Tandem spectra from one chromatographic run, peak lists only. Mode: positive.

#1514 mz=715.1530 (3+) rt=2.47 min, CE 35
(1136.5017 146), (1004.6158 168), (998.1733 159), (975.6565 148), (910.1240 135), (842.0171 145), (643.3285 159), (357.3347 188), (313.3090 134), (309.1898 192), (283.1746 198), (221.1371 491), (218.4010 105), (216.0465 109), (203.1930 104), (199.1245 238), (185.8223 101), (177.1114 682), (173.4664 530), (173.4568 1000), (160.7555 97), (156.0971 97)

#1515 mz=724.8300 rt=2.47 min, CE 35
(700.3715 48), (427.8502 51), (402.1909 44), (283.1757 60), (269.1863 49), (221.1391 160), (199.1256 52), (177.1126 245), (158.1891 48), (136.0053 47), (133.0862 580), (131.0706 65), (117.0909 88), (103.8637 40), (102.0675 53), (89.0598 1000), (87.0442 292), (85.1011 108)

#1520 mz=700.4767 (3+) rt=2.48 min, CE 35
(1910.4266 137), (1905.1232 132), (1643.2531 147), (1642.1483 139), (1582.9150 128), (1291.2732 141), (909.6234 140), (901.5717 114), (863.5403 132), (686.1623 135), (683.5268 322), (586.8948 128), (313.3085 102), (265.1638 130), (232.7407 116), (229.6509 117), (221.1366 180), (202.0608 107), (186.3276 97), (177.1112 492), (173.4641 1000), (173.4544 378)

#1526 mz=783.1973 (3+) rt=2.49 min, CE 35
(1649.9794 243), (1258.3518 159), (783.1962 517), (765.0229 161), (714.2868 161), (436.1075 141), (423.7051 157), (403.7236 153), (335.3869 150), (299.2690 169), (248.6499 151), (225.5056 131), (221.1374 210), (218.2605 132), (214.4677 127), (199.4695 144), (181.0129 143), (177.1114 278), (173.4655 923), (173.4559 1000)

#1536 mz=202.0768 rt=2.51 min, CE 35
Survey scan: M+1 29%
(202.0766 1000), (173.4645 57), (173.4560 52), (122.6103 30), (116.0001 31), (95.1456 29), (88.4857 33), (74.6083 27), (74.1851 29)

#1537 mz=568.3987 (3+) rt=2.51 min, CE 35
(1368.7135 161), (1330.2279 148), (1082.0710 153), (906.7997 139), (679.0302 121), (551.4483 291), (449.1337 121), (448.8582 138), (340.3806 107), (283.1750 173), (225.9579 126), (201.9064 112), (198.6785 117), (193.6487 101), (177.1113 362), (175.4422 92), (173.4646 1000), (173.4549 515), (162.9900 109), (161.6575 93)

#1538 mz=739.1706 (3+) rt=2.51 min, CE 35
(1263.4076 459), (367.1231 502), (322.5002 527), (318.9308 490), (243.7954 467), (210.1075 520), (206.7239 437), (177.1107 534), (173.4604 1000), (166.6026 539), (159.4929 414), (158.5439 368), (156.3602 391)

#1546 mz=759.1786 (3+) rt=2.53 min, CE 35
(1916.1783 197), (1245.9866 186), (975.6582 184), (762.6887 174), (552.2990 153), (335.0669 149), (255.2351 182), (221.1376 162), (211.0055 134), (198.1897 138), (193.0907 138), (177.1117 246), (173.4653 1000), (173.4557 841), (159.4864 141)

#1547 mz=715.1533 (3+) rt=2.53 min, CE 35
(1338.0106 148), (764.2933 150), (509.0767 140), (502.5967 151), (318.2198 114), (304.9319 117), (188.6059 109), (187.1173 118), (177.1114 226), (173.4665 279), (173.4574 1000), (170.6528 102), (166.3919 105)

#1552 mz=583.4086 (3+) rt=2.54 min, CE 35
(878.7903 332), (671.7484 324), (538.5349 407), (373.8237 290), (336.7008 330), (324.8440 287), (256.7034 264), (251.1284 270), (177.1112 604), (175.0961 263), (173.4661 697), (173.4567 1000), (163.1674 242), (154.5727 261)

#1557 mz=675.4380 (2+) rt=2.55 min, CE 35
(1286.0718 66), (1100.2731 64), (1089.6201 87), (999.1082 62), (733.7785 61), (331.3383 56), (232.1020 52), (227.1994 1000), (216.6356 57), (216.4610 54), (210.1569 51), (207.1767 54), (205.7025 53), (177.1116 76), (173.4570 188), (153.6236 46), (143.0606 48), (135.8441 45), (133.0850 146), (125.0133 46)

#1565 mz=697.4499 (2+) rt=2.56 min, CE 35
(1216.5076 49), (1150.6769 66), (1133.6495 84), (961.9008 45), (739.3702 48), (680.4134 62), (410.7890 46), (375.1999 87), (367.5751 48), (239.1488 49), (228.2025 63), (227.1994 1000), (225.8726 46), (197.0237 40), (177.1113 51), (173.4641 59), (147.3815 42), (147.3723 50), (147.3623 73), (147.3511 66), (141.7476 39), (133.0852 180)

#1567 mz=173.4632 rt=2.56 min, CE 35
(173.4647 1000), (171.4413 134), (165.3347 122), (125.9430 142), (106.1740 136), (88.0268 132), (75.6504 129), (70.1618 147), (64.1939 151), (57.2210 132)

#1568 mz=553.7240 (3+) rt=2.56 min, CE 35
(1430.2092 135), (1405.0566 127), (1274.8931 125), (690.6509 123), (657.2545 123), (643.4105 121), (629.9677 156), (593.3802 139), (473.2681 140), (371.1008 189), (368.4334 109), (355.0691 186), (344.3588 122), (335.7698 107), (229.1537 279), (223.0631 211), (217.0059 104), (214.1109 103), (177.1111 209), (173.4624 1000), (172.6338 103), (158.3762 95)

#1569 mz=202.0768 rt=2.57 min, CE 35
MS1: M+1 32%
(202.0767 1000), (183.1152 28), (125.0926 26), (96.9168 35), (88.8846 29), (76.9777 26), (65.0289 26), (58.0648 50)

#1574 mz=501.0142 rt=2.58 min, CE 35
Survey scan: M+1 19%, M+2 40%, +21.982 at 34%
(373.8966 879), (250.0786 814), (148.9094 917), (140.1461 933), (128.1635 861), (117.0905 1000), (116.0521 987), (77.0567 893)

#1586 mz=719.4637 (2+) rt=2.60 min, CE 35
(1242.4563 49), (1177.6656 64), (855.3948 50), (811.7191 55), (702.4360 55), (660.9461 47), (475.7816 47), (464.1659 50), (434.2939 45), (401.0970 50), (387.4298 49), (271.5356 45), (248.7631 45), (227.1996 1000), (195.1964 44), (177.1113 90), (173.4597 576), (149.7986 38), (136.1254 33), (133.0851 110)

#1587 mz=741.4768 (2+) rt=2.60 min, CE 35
(1429.0247 46), (1221.6987 53), (1143.5560 51), (1064.0630 43), (618.3770 51), (574.9399 45), (507.0446 46), (456.7064 40), (441.4010 37), (414.6226 36), (395.5456 36), (314.1663 39), (263.6501 36), (250.0473 41), (228.2030 40), (227.1996 1000), (215.0007 48), (207.2898 41), (177.1111 38), (173.4639 135), (173.4550 73), (133.0852 166)

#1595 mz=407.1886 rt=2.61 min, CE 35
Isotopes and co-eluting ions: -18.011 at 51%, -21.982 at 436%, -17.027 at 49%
(407.1896 1000), (336.4152 92), (254.1141 88), (153.8982 80), (120.0801 140), (100.9151 89), (80.9209 81), (80.0352 99), (72.0804 128), (70.0647 154)

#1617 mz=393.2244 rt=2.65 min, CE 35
(375.2144 307), (335.2395 374), (286.7370 306), (250.1529 357), (220.1763 1000), (219.1740 292), (188.1877 264), (155.0094 476), (133.0851 602), (116.0698 550), (89.0591 658), (70.0646 368)

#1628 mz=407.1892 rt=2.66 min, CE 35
(407.1898 1000), (145.1383 186), (113.9050 178)

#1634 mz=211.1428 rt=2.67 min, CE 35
(98.0594 1000), (81.9469 319), (72.0804 622), (70.0647 890), (55.0539 346)

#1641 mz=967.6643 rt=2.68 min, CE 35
(735.1032 913), (732.2031 833), (572.2145 909), (480.7831 742), (468.4564 786), (367.2286 1000)

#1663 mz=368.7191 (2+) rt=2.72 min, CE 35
(513.4299 86), (459.2444 78), (351.2629 171), (250.0730 95), (242.0357 70), (231.3632 75), (210.5499 77), (193.6709 72), (191.5140 72), (183.4439 66), (173.4617 1000), (167.1162 90), (139.7789 70), (133.4218 58), (125.0368 55), (123.6229 58), (112.1275 48), (112.0754 46), (109.0137 50), (108.2117 57), (100.5796 45), (98.8418 40)

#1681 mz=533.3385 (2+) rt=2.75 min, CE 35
(899.5406 60), (872.5355 75), (828.5114 92), (767.4586 73), (723.4338 66), (696.4344 73), (353.2155 84), (283.1748 63), (278.1470 76), (265.1642 101), (243.1501 122), (221.6391 72), (221.1377 333), (199.1245 197), (177.1115 491), (173.4636 328), (173.4547 87), (155.0983 111), (134.0888 69), (133.0854 1000), (131.0698 63), (102.0670 68)

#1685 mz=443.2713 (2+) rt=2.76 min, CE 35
(855.9172 152), (503.1768 127), (426.3115 198), (382.0217 138), (328.9430 140), (327.2006 122), (315.1563 127), (304.7593 128), (264.4544 122), (263.1478 193), (224.7597 180), (222.8837 120), (215.1042 134), (211.7991 119), (200.7892 116), (177.1112 292), (173.4607 1000), (155.0698 118), (148.9637 116), (133.0851 626), (111.0434 312), (99.0435 124)

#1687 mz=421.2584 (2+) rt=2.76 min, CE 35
(756.1060 231), (404.2310 393), (336.7526 208), (307.1727 256), (277.3020 247), (252.1112 191), (241.1344 394), (214.2242 239), (173.4647 251), (173.4577 343), (155.0692 192), (151.0768 203), (147.3641 314), (147.3546 454), (147.3444 340), (147.3349 181), (147.2803 177), (138.4573 176), (133.0852 852), (111.0436 174), (99.0435 257), (89.0591 1000)

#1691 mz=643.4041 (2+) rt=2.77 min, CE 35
(1092.6685 77), (1048.6432 67), (1004.6134 74), (960.5919 112), (916.5604 73), (855.5125 57), (635.3902 56), (634.8915 94), (397.2425 53), (353.2153 67), (309.1895 73), (251.6636 61), (243.1504 97), (229.6505 65), (221.1373 283), (199.1242 180), (177.1112 511), (155.0983 64), (134.0886 63), (133.0852 1000), (131.0695 59), (117.0903 67)

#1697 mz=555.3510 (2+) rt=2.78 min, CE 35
(954.1217 259), (646.2680 243), (513.1422 230), (487.3138 230), (330.2835 247), (226.5595 193), (221.1374 354), (199.1239 312), (177.1110 695), (173.4650 300), (173.4578 365), (159.5584 158), (142.0540 179), (137.9001 172), (136.2627 186), (133.0852 1000), (130.3707 169), (128.9789 143), (124.1083 147), (122.0092 172), (115.2813 125), (111.5999 123)

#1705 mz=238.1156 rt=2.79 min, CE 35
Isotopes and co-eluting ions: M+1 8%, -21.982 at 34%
(238.1151 1000), (213.9258 45), (126.0049 44), (106.8567 35), (83.9345 35), (70.0647 64)

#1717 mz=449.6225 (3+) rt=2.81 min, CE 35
(1097.1226 168), (978.0202 173), (616.3569 172), (409.7208 163), (336.1516 360), (303.5533 177), (297.6307 163), (264.8859 155), (244.0825 159), (221.1368 423), (199.1249 248), (193.9749 152), (182.2777 147), (177.1112 332), (173.4623 271), (173.0379 150), (155.0982 181), (147.3635 319), (147.3537 283), (147.3444 223), (147.3338 136), (133.0851 1000)

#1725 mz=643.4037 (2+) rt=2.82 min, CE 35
(1137.6978 44), (1004.6176 69), (960.5952 76), (916.5648 51), (784.4939 48), (635.3954 59), (634.8891 59), (397.2416 45), (353.2159 63), (265.1640 47), (243.1504 56), (229.6509 45), (221.1371 199), (199.1241 123), (177.1112 411), (175.0956 71), (173.4633 266), (173.4537 56), (133.0852 1000), (131.0694 58), (124.0797 53), (117.0903 54)

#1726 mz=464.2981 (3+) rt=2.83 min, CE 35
(1342.2780 41), (1170.4432 45), (679.4111 60), (591.3554 65), (503.3044 61), (460.5624 41), (447.4033 136), (344.2236 46), (327.2004 43), (283.1734 80), (265.1626 53), (243.1503 70), (239.1487 58), (229.6493 45), (221.1375 294), (199.1241 186), (177.1112 446), (173.4621 133), (155.0980 74), (133.0852 1000), (131.0695 73), (124.0800 100)

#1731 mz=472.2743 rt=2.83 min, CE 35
(285.2496 350), (248.0453 359), (140.0698 445), (114.9984 339), (89.0591 496), (86.0959 1000), (78.8993 313), (69.0217 333)

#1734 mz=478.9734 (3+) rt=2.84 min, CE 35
(778.5331 63), (696.4255 65), (680.4102 91), (635.3828 62), (463.3961 121), (298.0806 65), (297.3954 62), (265.1642 91), (239.1474 87), (221.6391 105), (221.1374 322), (199.6257 96), (177.1112 440), (173.4607 128), (147.3725 70), (147.3633 104), (147.3529 87), (147.3430 86), (134.0886 91), (133.0851 1000), (131.0693 70), (124.0799 129)

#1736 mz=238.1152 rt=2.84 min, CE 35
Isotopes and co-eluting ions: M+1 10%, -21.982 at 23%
(238.1154 1000), (142.0462 64), (105.1016 70), (98.8897 63)

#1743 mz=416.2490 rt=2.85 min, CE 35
(273.9319 676), (266.1481 672), (191.1720 655), (175.1604 689), (103.0384 865), (72.0804 1000), (68.0051 826)

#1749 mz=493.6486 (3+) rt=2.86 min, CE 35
(1229.4291 147), (1118.0363 126), (857.3480 115), (523.2880 143), (417.3815 117), (295.0026 115), (280.1765 114), (265.1626 144), (237.3606 96), (221.1373 345), (216.5524 109), (212.8366 90), (206.7081 100), (199.1246 145), (177.1113 581), (173.4669 197), (173.4576 792), (145.1987 86), (144.9753 117), (133.6509 91), (133.0851 1000)

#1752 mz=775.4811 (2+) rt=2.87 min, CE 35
(1529.2782 142), (1269.7789 160), (775.4802 238), (564.9998 135), (431.2414 136), (397.2428 170), (348.3396 131), (309.1892 161), (297.6997 128), (241.8763 152), (240.6127 131), (235.1617 135), (229.6500 253), (221.1372 341), (199.1244 215), (177.1112 654), (173.4578 250), (147.3791 159), (147.3608 234), (147.3513 225), (147.3423 151), (133.0851 1000)

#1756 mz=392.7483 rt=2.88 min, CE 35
(245.9583 1000), (163.1014 842), (150.0988 860)

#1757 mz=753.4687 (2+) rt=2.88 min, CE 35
(1274.4476 53), (1225.7410 86), (1181.7209 64), (1180.7100 83), (1136.7035 60), (960.5909 73), (825.4553 58), (745.4558 110), (580.0604 50), (396.3839 68), (265.1632 118), (251.6640 71), (243.1501 54), (232.8365 58), (221.6388 118), (221.1373 288), (199.1241 183), (177.1112 439), (175.0955 64), (173.4616 138), (133.0852 1000), (131.0694 81)

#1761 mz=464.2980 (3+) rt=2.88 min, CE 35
(1181.2039 169), (807.5953 137), (711.3017 134), (575.8192 162), (455.3890 140), (447.4026 566), (445.9745 143), (336.3438 141), (309.1893 143), (283.1742 182), (265.1635 156), (264.2738 129), (236.0994 117), (221.9386 122), (221.1370 312), (199.1245 141), (177.1111 516), (173.4630 873), (173.4528 150), (168.6419 130), (167.0148 130), (133.0852 1000)

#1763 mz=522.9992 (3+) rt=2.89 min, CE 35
(872.5390 73), (828.5092 67), (784.4889 67), (740.4604 78), (723.4348 60), (679.4122 93), (397.2425 71), (353.2147 85), (309.1893 118), (283.1743 70), (265.1632 68), (251.6635 81), (243.1504 98), (229.6516 58), (221.1372 307), (199.1242 197), (177.1111 534), (175.0959 68), (173.4619 194), (155.0981 69), (134.0886 82), (133.0851 1000)

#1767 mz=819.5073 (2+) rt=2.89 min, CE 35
(1121.6520 161), (821.5824 479), (793.6349 137), (402.2345 127), (354.2199 122), (270.9861 125), (248.2136 111), (221.1372 176), (199.7865 131), (177.1110 344), (173.4652 1000), (173.4551 744), (173.3090 104), (170.9697 106), (143.8635 98), (140.5277 98)

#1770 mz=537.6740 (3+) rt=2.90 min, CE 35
(1595.0098 212), (1035.4926 216), (872.5420 217), (784.4802 171), (740.4611 167), (397.2401 242), (353.2151 189), (265.1637 327), (243.1503 429), (241.4878 221), (229.6501 184), (221.1374 752), (220.9974 168), (199.6261 244), (199.1242 561), (177.1111 1000), (175.0954 208), (173.4655 205), (173.4580 249), (147.3731 192), (147.3636 274), (147.3546 287)

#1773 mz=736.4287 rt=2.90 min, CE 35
(551.2632 816), (498.8656 863), (460.8156 915), (443.3651 1000), (350.9178 825), (341.1413 820), (334.6987 741), (317.3015 888), (295.7898 815), (227.2811 833), (195.2511 812), (187.9953 673), (156.0774 596), (93.9551 377), (93.8868 327), (89.0590 662)

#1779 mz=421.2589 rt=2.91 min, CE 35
(206.9249 571), (201.8126 597), (154.8875 589), (133.0853 824), (132.8608 548), (131.0786 548), (96.9931 571), (89.0592 962), (83.0562 624), (70.0647 1000)

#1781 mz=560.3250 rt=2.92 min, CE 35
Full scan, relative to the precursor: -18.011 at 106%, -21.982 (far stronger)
(543.2992 777), (462.7287 603), (426.3958 509), (356.4408 570), (341.8216 515), (136.1089 519), (102.9246 482), (96.9766 512), (89.0590 1000)

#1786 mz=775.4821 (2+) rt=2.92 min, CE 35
(1313.7960 80), (1268.7728 76), (1225.7485 77), (1224.7407 67), (1181.7275 86), (1137.7029 70), (1136.6976 59), (1093.6691 64), (1048.6416 67), (1004.6180 60), (775.4825 99), (767.4695 112), (309.1885 74), (283.1753 75), (265.1632 99), (229.6500 82), (221.1373 260), (199.1242 125), (177.1113 467), (173.4578 97), (133.0852 1000), (131.0695 101)

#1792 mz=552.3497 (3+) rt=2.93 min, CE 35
(956.6387 155), (876.2339 226), (611.6619 161), (550.8453 157), (536.4603 177), (518.4883 170), (508.1826 158), (453.9339 161), (429.6348 151), (287.8905 154), (272.4937 160), (252.1664 203), (243.1503 234), (222.1400 190), (221.6381 220), (221.1372 680), (215.0946 160), (199.1235 317), (178.1138 204), (177.1111 1000), (175.0955 215), (173.4590 170)

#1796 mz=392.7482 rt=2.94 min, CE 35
(261.2082 1000), (250.0446 725)

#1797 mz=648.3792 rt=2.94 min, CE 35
(648.3817 973), (514.6952 983), (496.3058 857), (224.9223 1000), (128.9042 840)

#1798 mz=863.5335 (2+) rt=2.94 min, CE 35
(1445.8872 230), (1269.7590 188), (1091.7708 151), (1091.1532 151), (863.5308 459), (855.5235 474), (646.2462 142), (597.7332 148), (540.1068 139), (490.2297 148), (353.2164 168), (309.1894 304), (308.3329 149), (251.6627 127), (229.6508 157), (221.1373 461), (199.1245 345), (185.0367 128), (177.1113 1000), (175.0954 237), (173.4589 483), (162.1294 118)

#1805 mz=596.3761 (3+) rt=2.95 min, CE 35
(1180.7198 115), (767.4664 161), (579.4808 149), (397.2415 140), (309.1890 171), (285.5137 133), (251.6637 123), (243.1502 224), (229.6505 127), (221.6392 132), (221.1374 678), (199.6264 130), (199.1241 521), (177.1111 1000), (175.0953 115), (173.4610 250), (147.3790 156), (147.3706 160), (147.3617 156), (147.3525 145), (147.3433 124), (147.3346 116)

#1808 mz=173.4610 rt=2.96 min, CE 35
(140.9015 449), (140.0810 408), (133.0632 447), (114.0909 1000), (104.9196 399), (91.0411 440), (71.9407 443), (71.0140 528), (70.0648 783)

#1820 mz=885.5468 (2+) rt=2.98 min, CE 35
(1488.8966 94), (1447.4153 72), (1312.7892 126), (1224.7412 90), (1012.9811 81), (916.5786 99), (885.5475 139), (877.5339 247), (676.4663 75), (527.0583 80), (519.5944 80), (435.1791 70), (371.2269 80), (309.1892 109), (243.1505 93), (233.2379 71), (231.3846 69), (221.1375 224), (199.1250 106), (177.1112 409), (173.4678 172), (173.4583 1000)

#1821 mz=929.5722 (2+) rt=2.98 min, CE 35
(1776.1553 416), (929.5699 544), (653.0943 383), (221.1367 543), (177.1111 1000), (173.4650 757), (173.4559 564), (171.8311 253), (166.4780 287), (160.8531 279)

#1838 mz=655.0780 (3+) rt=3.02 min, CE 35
(1936.0129 99), (1544.0237 105), (841.5204 125), (778.0573 93), (678.4040 88), (604.9277 87), (558.2032 134), (485.2953 95), (467.5833 106), (322.1251 89), (313.0046 101), (283.1739 99), (243.1507 166), (229.6510 131), (226.2742 90), (222.8363 94), (221.1375 558), (207.6383 157), (199.1238 197), (177.6133 96), (177.1113 679), (173.4628 1000)

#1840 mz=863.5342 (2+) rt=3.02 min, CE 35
(1693.4329 368), (1615.8040 343), (1249.4437 442), (549.6958 314), (398.1159 359), (353.2152 394), (310.9963 320), (284.2822 375), (273.6753 354), (265.1610 357), (221.1373 633), (199.1245 353), (186.5325 322), (177.1113 1000), (173.4642 354), (173.4574 396), (163.5634 318), (147.3677 418), (147.3589 581), (147.3497 431), (147.3405 467), (147.3318 334)

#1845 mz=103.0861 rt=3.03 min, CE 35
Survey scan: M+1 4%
(86.0595 1000)

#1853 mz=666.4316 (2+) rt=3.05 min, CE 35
(666.4315 517), (184.0725 1000), (173.4628 102), (133.0851 41), (124.9992 35)

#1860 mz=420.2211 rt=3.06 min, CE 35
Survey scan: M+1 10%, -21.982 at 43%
(420.2202 1000), (402.2083 32), (375.1982 29), (293.1562 19), (246.9013 18), (243.1804 20), (216.7876 21), (162.0243 19), (149.0225 38), (106.8473 20), (93.0100 19), (85.1006 26)

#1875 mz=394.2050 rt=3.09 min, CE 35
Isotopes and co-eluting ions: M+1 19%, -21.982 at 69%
(394.2052 1000), (349.1838 44), (261.9197 40), (250.1141 37), (200.1275 32), (195.1217 100), (179.1216 36), (133.0853 51), (114.8400 35), (108.9475 34), (89.0592 91)

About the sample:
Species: Homo sapiens
Instrument: Obitrap ID-X Tribrid
Sample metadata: time: 2-10 days (fresh, pre-placement); decomposition stage: Fresh; material: tibial bone; clinical group: deceased body donor; method: HILIC, positive ESI, metabolomics
Study: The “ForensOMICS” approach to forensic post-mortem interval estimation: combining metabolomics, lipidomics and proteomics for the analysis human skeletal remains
